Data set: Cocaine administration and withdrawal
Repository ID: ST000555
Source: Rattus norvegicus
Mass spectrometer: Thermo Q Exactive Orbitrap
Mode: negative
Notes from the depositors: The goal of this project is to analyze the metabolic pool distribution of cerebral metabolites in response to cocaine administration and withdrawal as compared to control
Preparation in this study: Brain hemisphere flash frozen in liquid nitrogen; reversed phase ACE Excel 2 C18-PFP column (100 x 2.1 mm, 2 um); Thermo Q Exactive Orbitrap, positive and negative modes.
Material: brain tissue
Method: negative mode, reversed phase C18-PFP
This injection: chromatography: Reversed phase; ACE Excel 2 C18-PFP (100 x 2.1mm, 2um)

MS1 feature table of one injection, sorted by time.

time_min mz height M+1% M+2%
0.73 443.9 2.1e4 - -
0.73 618.0 1.6e4 - -
0.73 959.9 1.4e4 - -
0.73 309.0 1.0e4 - -
0.73 818.1 8.6e3 - -
0.73 859.0 6.2e3 - -
0.73 541.6 5.8e3 - -
0.74 374.4 9.7e3 - -
0.74 530.1 6.7e3 - -
0.74 561.8 6.1e3 - -
0.74 845.0 3.0e4 44 15
0.74 658.1 2.5e4 - -
0.74 159.1 1.3e4 - -
0.74 529.2 7.5e3 - -
0.74 188.1 6.8e3 - -
0.74 100.1 5.7e3 - -
0.75 606.0 3.2e4 30 13
0.75 158.1 3.1e4 - -
0.75 362.1 1.9e4 - -
0.75 780.0 6.4e3 - -
0.75 781.2 5.6e3 - -
0.76 316.2 3.8e4 27 -
0.76 225.1 3.6e4 21 -
0.76 174.1 2.5e4 - -
0.76 233.2 1.6e4 - -
0.76 486.0 7.6e3 - -
0.76 767.1 6.2e3 - -
0.76 365.1 2.0e4 - -
0.76 420.2 6.3e3 - -
0.76 474.0 6.2e3 - -
0.77 144.1 1.5e4 - -
0.77 648.1 1.1e4 - -
0.77 649.1 9.7e3 - -
0.77 372.2 8.6e3 - -
0.77 479.1 7.6e3 37 -
0.77 278.2 6.7e3 - -
0.77 242.2 6.3e3 - -
0.77 407.3 5.5e3 - -
0.78 160.1 2.0e4 - -
0.78 274.2 8.1e3 - -
